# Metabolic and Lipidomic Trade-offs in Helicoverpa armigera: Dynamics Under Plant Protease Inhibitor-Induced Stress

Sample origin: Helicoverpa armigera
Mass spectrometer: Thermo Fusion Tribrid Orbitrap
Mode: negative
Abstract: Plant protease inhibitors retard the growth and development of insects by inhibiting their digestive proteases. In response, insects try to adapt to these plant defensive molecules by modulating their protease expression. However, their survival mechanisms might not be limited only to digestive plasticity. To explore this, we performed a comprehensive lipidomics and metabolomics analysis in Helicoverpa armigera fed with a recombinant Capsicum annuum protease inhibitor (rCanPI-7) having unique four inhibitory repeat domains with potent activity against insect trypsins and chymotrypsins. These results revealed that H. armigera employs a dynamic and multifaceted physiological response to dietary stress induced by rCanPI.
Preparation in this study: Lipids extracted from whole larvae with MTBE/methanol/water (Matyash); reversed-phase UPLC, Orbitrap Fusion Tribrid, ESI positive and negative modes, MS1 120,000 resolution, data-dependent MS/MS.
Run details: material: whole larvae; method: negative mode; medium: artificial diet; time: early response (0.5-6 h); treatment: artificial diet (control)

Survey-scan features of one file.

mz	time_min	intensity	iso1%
834.294	4.87	1.1e4	-
766.307	4.87	9.7e3	-
747.140	4.87	9.3e3	-
339.215	4.90	7.5e4	19
719.522	4.90	3.0e4	45
908.299	4.90	2.6e4	37
759.386	4.90	2.2e4	52
543.177	4.90	2.0e4	-
739.453	4.90	1.4e4	-
740.458	4.90	1.1e4	-
640.637	4.90	9.7e3	-
356.205	4.90	9.0e3	-
407.202	4.93	3.3e4	-
701.390	4.93	1.7e4	-
679.152	4.93	1.2e4	-
740.438	4.96	7.1e4	53
326.270	4.96	2.1e4	-
701.462	4.96	1.8e4	-
813.410	4.96	1.8e4	48
299.222	4.96	1.6e4	-
746.457	4.96	1.3e4	-
671.268	4.99	6.9e4	37
361.163	4.99	3.7e4	-
721.453	4.99	3.2e4	43
763.203	4.99	2.7e4	46
949.605	4.99	2.4e4	61
927.657	4.99	2.4e4	-
770.498	4.99	2.0e4	-
779.450	4.99	1.8e4	-
725.439	4.99	1.7e4	50
883.630	4.99	1.6e4	-
754.339	4.99	1.2e4	-
793.279	4.99	1.2e4	-
653.427	4.99	1.1e4	-
414.135	4.99	9.5e3	-
472.364	5.02	7.6e4	31
439.283	5.02	7.6e4	21
698.287	5.02	6.5e4	35
473.282	5.02	3.8e4	-
471.242	5.02	3.8e4	30
462.878	5.02	2.7e4	-
559.342	5.02	2.5e4	-
283.264	5.02	2.4e4	-
353.130	5.02	2.4e4	-
795.436	5.02	1.8e4	67
515.896	5.02	1.7e4	36
738.443	5.02	1.6e4	-
775.305	5.02	1.5e4	-
326.903	5.02	1.4e4	-
479.310	5.02	1.3e4	-
711.424	5.02	1.3e4	-
963.425	5.02	1.2e4	-
786.492	5.02	1.1e4	-
433.332	5.02	1.1e4	-
346.100	5.02	1.1e4	-
608.339	5.02	1.1e4	-
549.314	5.02	1.1e4	-
452.871	5.02	1.0e4	-
676.327	5.02	9.9e3	-
395.114	5.02	9.9e3	-
713.440	5.02	9.5e3	-
372.124	5.05	8.5e4	12
607.459	5.05	5.5e4	40
328.135	5.05	4.7e4	12
623.453	5.05	4.4e4	43
538.333	5.05	3.2e4	52
725.485	5.05	1.9e4	44
328.127	5.05	1.8e4	-
327.290	5.05	1.6e4	-
540.352	5.05	1.5e4	-
227.201	5.05	1.4e4	-
563.289	5.05	1.4e4	-
486.951	5.05	1.4e4	-
509.330	5.05	1.3e4	-
466.302	5.05	1.3e4	-
553.270	5.05	1.2e4	-
328.903	5.05	1.1e4	-
394.890	5.08	3.9e4	-
343.121	5.08	2.5e4	-
516.918	5.08	2.5e4	-
396.890	5.08	2.2e4	-
325.132	5.08	1.7e4	-
294.953	5.08	1.5e4	-
464.878	5.08	1.3e4	-
662.365	5.08	9.7e3	-
839.461	5.08	9.5e3	-
594.377	5.11	7.4e4	30
482.957	5.11	2.7e4	26
637.432	5.11	2.6e4	-
835.430	5.11	1.8e4	45
481.263	5.11	1.6e4	-
480.960	5.11	1.3e4	138
438.874	5.11	1.1e4	-
446.289	5.11	9.5e3	-
370.296	5.14	5.0e4	23
360.267	5.14	4.4e4	21
362.941	5.14	3.7e4	-
300.902	5.14	1.4e4	-
375.267	5.14	1.4e4	-
226.966	5.14	1.2e4	-
370.886	5.14	1.1e4	-
356.129	5.17	3.2e4	-
372.901	5.17	1.1e4	-
448.996	5.17	1.0e4	-
450.993	5.17	1.0e4	-
548.297	5.20	5.9e4	21
752.259	5.20	1.9e4	36
349.242	5.20	1.1e4	-
616.284	5.23	3.9e4	28
640.370	5.23	2.6e4	31
820.246	5.23	1.6e4	-
737.358	5.23	1.0e4	-
613.351	5.26	8.3e4	31
691.368	5.26	3.1e4	35
436.877	5.26	2.8e4	-
684.271	5.26	2.7e4	36
352.285	5.26	2.6e4	-
518.915	5.26	2.3e4	-
501.205	5.26	1.6e4	-
888.233	5.26	1.2e4	-
759.355	5.26	9.0e3	-
426.301	5.29	5.2e4	33
365.231	5.29	4.0e4	27
433.218	5.29	1.6e4	-
569.193	5.29	1.1e4	-
509.347	5.29	9.8e3	-
528.852	5.29	9.2e3	-
464.163	5.32	9.4e3	-
365.246	5.35	8.5e4	19
474.192	5.35	2.5e4	-
428.187	5.35	1.8e4	-
532.865	5.35	1.3e4	-
542.179	5.35	1.1e4	-
699.335	5.38	7.0e4	45
602.348	5.38	3.5e4	44
539.352	5.38	3.3e4	-
667.264	5.38	2.6e4	30
412.192	5.38	1.9e4	-
603.426	5.38	1.8e4	42
415.321	5.38	9.2e3	-
506.325	5.40	4.7e4	31
508.340	5.40	3.8e4	-
368.889	5.40	3.0e4	-
566.902	5.40	1.7e4	-
572.851	5.43	3.1e4	-
537.900	5.43	2.3e4	-
638.824	5.43	1.1e4	-
579.872	5.43	9.9e3	-
523.273	5.46	8.7e4	33
640.839	5.46	2.5e4	-
634.890	5.46	1.5e4	-
428.961	5.46	1.2e4	-
662.828	5.46	1.2e4	-
651.871	5.46	1.1e4	-
360.974	5.46	9.8e3	-
366.874	5.46	9.7e3	-
689.354	5.46	9.5e3	-
772.802	5.46	9.1e3	-
605.888	5.49	1.6e4	-
506.861	5.49	1.1e4	-
398.140	5.49	1.1e4	-
562.823	5.49	9.5e3	-
564.936	5.49	9.0e3	-
502.849	5.52	1.3e4	-
496.949	5.52	1.2e4	-
706.811	5.52	1.0e4	-
409.295	5.55	3.0e4	29
672.859	5.55	2.8e4	-
708.826	5.55	2.1e4	-
353.142	5.55	1.9e4	-
860.566	5.55	1.5e4	-
447.909	5.55	1.3e4	36
467.265	5.55	1.3e4	-
429.195	5.58	5.1e4	22
445.189	5.58	1.5e4	-
690.780	5.58	1.4e4	-
531.276	5.58	1.3e4	-
253.144	5.58	1.2e4	-
747.482	5.58	1.0e4	-
730.816	5.58	9.4e3	-
650.868	5.61	8.7e4	-
718.855	5.61	6.2e4	16
792.860	5.61	4.7e4	14
350.843	5.61	3.2e4	-
782.831	5.61	2.9e4	-
253.217	5.61	2.7e4	-
860.847	5.61	2.6e4	-
776.814	5.61	1.6e4	-
850.818	5.61	1.5e4	-
743.437	5.61	1.4e4	63
353.306	5.61	1.3e4	-
802.816	5.61	9.9e3	-
311.201	5.61	9.1e3	-
604.871	5.64	4.2e4	13
714.843	5.64	3.9e4	14
260.873	5.64	3.1e4	-
495.315	5.64	2.7e4	29
740.846	5.64	2.3e4	-
512.359	5.64	2.1e4	-
438.207	5.64	2.0e4	-
